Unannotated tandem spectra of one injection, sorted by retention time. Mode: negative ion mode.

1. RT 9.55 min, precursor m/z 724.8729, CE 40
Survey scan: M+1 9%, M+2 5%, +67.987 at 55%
MZ  intensity (%)
300.995  100
112.986  41
709.409  30
549.242  15
127.826  15
190.246  15
154.111  13

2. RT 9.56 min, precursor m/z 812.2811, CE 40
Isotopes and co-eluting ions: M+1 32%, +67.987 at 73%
MZ  intensity (%)
300.981  100
709.288  34
112.985  30
155.100  17
198.206  15
180.975  15
248.964  14
322.228  14
666.775  13
99.996  12

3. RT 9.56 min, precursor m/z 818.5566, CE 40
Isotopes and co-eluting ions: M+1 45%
MZ  intensity (%)
300.981  100
279.236  36
709.404  34
554.777  17
505.824  15
767.706  14
144.876  12

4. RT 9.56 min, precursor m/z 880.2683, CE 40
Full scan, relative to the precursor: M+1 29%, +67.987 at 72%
MZ  intensity (%)
300.992  100
112.986  19
709.306  19
70.966  11

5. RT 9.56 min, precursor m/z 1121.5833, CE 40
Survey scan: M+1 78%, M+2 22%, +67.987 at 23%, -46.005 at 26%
MZ  intensity (%)
300.982  100
709.949  38
709.821  35
112.985  26
594.714  21
233.036  19
84.877  18
787.811  18
215.873  18

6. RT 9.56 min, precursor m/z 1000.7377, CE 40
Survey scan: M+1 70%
MZ  intensity (%)
279.233  100
1000.745  55
301.009  16
480.340  12
315.886  11
330.668  11
427.908  10
201.929  9

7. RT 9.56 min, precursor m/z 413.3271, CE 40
MZ  intensity (%)
395.317  100
345.204  80
213.920  74
213.896  67
277.217  55
112.984  41
349.318  30
301.006  22
213.947  15
352.997  13
323.290  10
213.866  10
373.002  9
214.024  9
104.112  8
277.713  8
50.054  8

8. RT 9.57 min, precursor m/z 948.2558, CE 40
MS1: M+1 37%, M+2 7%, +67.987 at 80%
MZ  intensity (%)
217.888  100
217.914  31
112.985  28
528.671  26
301.004  26
300.972  20
541.172  20
783.339  19
487.386  19
216.272  17
124.128  16

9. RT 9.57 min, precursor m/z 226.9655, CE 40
MZ  intensity (%)
158.978  100
130.983  85
114.988  19
163.000  12
178.994  10
142.993  10
206.989  9
210.975  9
86.993  8
102.988  8
92.995  6
152.996  5
140.996  5
159.007  5
187.001  5
207.007  4

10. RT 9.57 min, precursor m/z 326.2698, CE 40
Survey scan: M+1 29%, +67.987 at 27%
MZ  intensity (%)
88.039  100
326.271  89
217.961  18
301.003  6

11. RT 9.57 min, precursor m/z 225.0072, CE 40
MZ  intensity (%)
208.976  100
225.009  98
214.956  32
89.023  26
204.992  25
74.990  16
157.013  13
214.930  8
223.209  8
205.011  7
128.996  6
156.991  6
208.955  6
205.005  5
176.998  5
150.989  5
185.004  5
76.987  4

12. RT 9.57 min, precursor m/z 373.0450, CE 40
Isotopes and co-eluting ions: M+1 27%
MZ  intensity (%)
357.014  100
225.008  42
214.927  30
208.979  26
358.999  16
300.996  12
214.964  12
333.000  9
150.989  9
282.999  9
174.956  9
91.022  9
264.989  9
74.990  7
292.986  7
348.811  7
248.998  7
116.946  7
50.956  6
231.826  6
60.060  5

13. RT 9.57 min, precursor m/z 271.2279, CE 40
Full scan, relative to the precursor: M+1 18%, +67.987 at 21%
MZ  intensity (%)
271.228  100
225.222  48
223.207  3
213.764  3

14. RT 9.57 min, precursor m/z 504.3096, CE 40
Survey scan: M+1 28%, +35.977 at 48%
MZ  intensity (%)
279.233  100
504.310  51
78.958  15
300.999  8
224.069  8
279.201  4

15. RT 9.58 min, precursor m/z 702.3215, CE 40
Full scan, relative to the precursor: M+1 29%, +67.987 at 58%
MZ  intensity (%)
300.990  100
112.985  40
171.942  18
299.058  17

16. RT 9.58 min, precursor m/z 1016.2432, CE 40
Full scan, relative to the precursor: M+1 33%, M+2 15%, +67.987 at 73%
MZ  intensity (%)
300.998  100
112.986  32
711.487  22
248.961  20
87.025  10
81.065  8

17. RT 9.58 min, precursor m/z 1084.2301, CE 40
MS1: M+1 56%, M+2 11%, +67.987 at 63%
MZ  intensity (%)
301.013  100
300.968  93
712.334  57
112.985  42
248.963  24
306.997  19
92.096  16

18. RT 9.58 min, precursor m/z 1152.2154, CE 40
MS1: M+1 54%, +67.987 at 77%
MZ  intensity (%)
301.004  100
524.933  47
112.985  47
201.795  37

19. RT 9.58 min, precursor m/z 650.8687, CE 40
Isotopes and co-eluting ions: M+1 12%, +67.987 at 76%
MZ  intensity (%)
300.987  100
576.165  22
146.962  20
174.958  19

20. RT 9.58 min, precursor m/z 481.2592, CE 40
MZ  intensity (%)
256.236  100
255.233  48
78.958  18
224.069  7

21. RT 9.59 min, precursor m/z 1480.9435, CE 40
MZ  intensity (%)
255.234  100
301.012  96
480.311  83
300.968  76
714.613  29
714.758  27
279.233  26
1032.069  20
195.030  16
809.455  16
414.975  15
432.305  14

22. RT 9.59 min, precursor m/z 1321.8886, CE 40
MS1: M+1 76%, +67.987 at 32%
MZ  intensity (%)
301.012  100
300.967  68
713.240  52
480.308  44
279.233  41
766.546  35
381.340  26
255.234  25
804.191  18
143.939  16
414.385  15

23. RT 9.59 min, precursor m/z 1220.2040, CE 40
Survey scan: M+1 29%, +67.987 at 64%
MZ  intensity (%)
213.986  100
213.960  82
300.986  51
112.984  12
287.849  11
200.213  11
248.294  10
381.985  10

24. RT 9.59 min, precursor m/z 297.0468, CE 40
MZ  intensity (%)
297.047  100
149.009  51
264.987  34
276.993  29
256.986  29
228.992  27
160.976  27
92.927  13
159.010  13
153.057  11

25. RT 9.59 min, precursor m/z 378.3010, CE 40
MZ  intensity (%)
378.301  100
116.070  94
174.955  42
146.960  17
242.943  12
300.979  9

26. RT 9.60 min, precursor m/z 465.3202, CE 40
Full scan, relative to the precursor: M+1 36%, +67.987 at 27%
MZ  intensity (%)
397.332  100
301.011  20
300.968  15
192.932  6
413.942  5
165.806  5
146.874  4

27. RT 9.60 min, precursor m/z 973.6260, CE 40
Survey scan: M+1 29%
MZ  intensity (%)
300.972  100
301.016  60
713.049  25
730.424  17
145.922  16
518.942  14

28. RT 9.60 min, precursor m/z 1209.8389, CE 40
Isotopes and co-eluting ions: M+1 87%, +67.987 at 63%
MZ  intensity (%)
714.505  100
301.001  92
279.233  71
255.232  41

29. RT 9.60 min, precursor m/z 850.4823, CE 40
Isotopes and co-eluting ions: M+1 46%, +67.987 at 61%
MZ  intensity (%)
216.131  100
300.989  33
186.863  13
392.310  11
91.943  11
372.328  11

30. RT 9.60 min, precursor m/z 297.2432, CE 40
MZ  intensity (%)
297.244  100
149.009  36
256.988  22
216.127  19
228.992  17
160.978  14
264.987  11
253.256  9
216.165  8
276.993  8
132.981  7
281.017  6
188.997  6
236.999  5
216.092  5
75.026  5
55.978  5

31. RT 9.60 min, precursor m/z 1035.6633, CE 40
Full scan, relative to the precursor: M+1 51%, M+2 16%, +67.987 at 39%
MZ  intensity (%)
480.311  100
300.991  93
255.233  91
711.973  31
540.339  19
78.958  14
456.707  9
714.495  8
137.149  8
182.913  8
99.059  8

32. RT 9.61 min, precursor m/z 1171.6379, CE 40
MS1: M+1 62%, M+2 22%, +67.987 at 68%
MZ  intensity (%)
112.985  100
301.007  68
300.964  28
713.796  23
180.974  17
98.864  9
312.853  9

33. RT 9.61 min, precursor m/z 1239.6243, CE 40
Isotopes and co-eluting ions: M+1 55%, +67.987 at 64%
MZ  intensity (%)
112.985  100
300.994  51
248.960  22
180.972  13
1223.983  12
264.119  10
649.606  10
335.047  9

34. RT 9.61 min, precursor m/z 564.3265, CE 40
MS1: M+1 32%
MZ  intensity (%)
504.310  100
279.233  91
282.252  46
300.973  29
281.249  29
301.017  17
78.959  15
224.071  6
371.326  5
168.047  5
152.997  4
70.062  4
56.034  4

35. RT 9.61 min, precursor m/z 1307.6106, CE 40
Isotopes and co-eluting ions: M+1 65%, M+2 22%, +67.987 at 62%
MZ  intensity (%)
112.984  100
300.984  79
248.960  58
180.972  28
1201.821  19
640.093  15

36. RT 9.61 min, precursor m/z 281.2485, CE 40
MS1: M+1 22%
MZ  intensity (%)
281.248  100
240.989  1
260.999  1

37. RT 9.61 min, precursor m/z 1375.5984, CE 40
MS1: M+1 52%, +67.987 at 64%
MZ  intensity (%)
301.012  100
300.967  79
112.984  65
714.678  59
180.973  21
248.961  19
812.980  18
1124.197  16
365.262  15
210.832  13

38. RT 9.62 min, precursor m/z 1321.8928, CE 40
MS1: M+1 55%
MZ  intensity (%)
300.998  100
766.539  38
480.310  36
279.233  35
255.233  33
710.130  25
381.339  24
689.362  13
98.890  13
496.563  13
161.954  12

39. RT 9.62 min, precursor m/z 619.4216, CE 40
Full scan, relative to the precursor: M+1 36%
MZ  intensity (%)
213.354  100
300.988  37
213.380  29
62.459  15
102.819  7
100.773  6
79.018  6
82.948  6
179.593  5

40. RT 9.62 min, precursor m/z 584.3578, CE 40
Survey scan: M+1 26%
MZ  intensity (%)
89.023  100
300.973  32
174.957  24
301.015  21
146.961  20
480.314  13
242.944  12
175.961  10

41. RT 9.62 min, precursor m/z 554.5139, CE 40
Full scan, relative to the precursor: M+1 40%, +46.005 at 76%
MZ  intensity (%)
554.515  100
300.970  31
301.014  27
298.275  21
255.233  20
310.274  19
254.252  14
267.238  14
296.264  14
280.267  8
225.225  5
268.267  5
527.555  5
114.900  5
66.969  4

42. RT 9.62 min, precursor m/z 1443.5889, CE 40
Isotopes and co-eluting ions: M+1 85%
MZ  intensity (%)
300.997  100
112.984  59
300.934  36
248.959  29
316.947  21
716.393  15
892.470  15
770.019  15
301.062  12

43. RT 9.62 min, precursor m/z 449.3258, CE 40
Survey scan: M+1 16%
MZ  intensity (%)
381.337  100
449.324  37
301.009  29
335.332  28
300.965  12

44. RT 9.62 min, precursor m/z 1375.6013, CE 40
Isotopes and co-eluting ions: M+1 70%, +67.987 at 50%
MZ  intensity (%)
112.985  100
300.985  61
248.959  39
493.863  19
704.614  19
135.115  19

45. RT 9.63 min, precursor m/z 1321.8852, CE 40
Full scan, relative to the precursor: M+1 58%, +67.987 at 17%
MZ  intensity (%)
300.995  100
381.337  78
255.233  56
480.309  38
766.540  38
279.233  36
575.766  22
1216.025  20
433.276  19
537.100  19
353.957  18
464.382  17

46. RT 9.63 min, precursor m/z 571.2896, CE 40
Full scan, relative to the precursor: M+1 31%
MZ  intensity (%)
571.289  100
255.233  37
152.995  36
78.958  24
301.003  17
241.015  14
315.052  8
96.969  6
70.903  4
84.873  3

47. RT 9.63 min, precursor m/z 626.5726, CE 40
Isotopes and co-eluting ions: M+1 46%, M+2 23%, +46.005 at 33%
MZ  intensity (%)
626.574  100
216.832  41
281.286  21
327.295  13
300.996  10
255.233  7
127.079  5
274.800  5
225.226  5

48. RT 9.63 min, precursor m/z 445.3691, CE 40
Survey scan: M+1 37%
MZ  intensity (%)
123.044  100
281.248  62
81.033  32
214.183  31
104.953  25
240.932  12
214.146  12
112.985  10
301.009  7
300.972  7
214.217  7
172.943  6
280.350  6
213.086  6
425.003  6
313.018  6
110.975  5
51.939  5

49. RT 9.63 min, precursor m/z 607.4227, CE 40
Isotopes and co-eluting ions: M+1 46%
MZ  intensity (%)
214.115  100
110.976  24
301.003  22
143.861  7
120.838  6
525.113  6

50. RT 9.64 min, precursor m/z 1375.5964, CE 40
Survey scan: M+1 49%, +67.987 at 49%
MZ  intensity (%)
301.002  100
112.984  36
300.953  23
715.217  22
248.961  21
180.972  17
302.949  12
1354.672  11
715.933  11
152.836  10
122.084  9

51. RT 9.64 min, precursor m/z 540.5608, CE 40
MZ  intensity (%)
480.310  100
255.233  87
213.829  14
78.958  8
224.069  8

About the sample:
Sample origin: Triticum aestivum
Acquired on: Thermo Q Exactive HF-X Orbitrap
Extract: 80% methanol
Strain: Zhengmai 7698
Material: grain
Method: negative polarity, C18
Sample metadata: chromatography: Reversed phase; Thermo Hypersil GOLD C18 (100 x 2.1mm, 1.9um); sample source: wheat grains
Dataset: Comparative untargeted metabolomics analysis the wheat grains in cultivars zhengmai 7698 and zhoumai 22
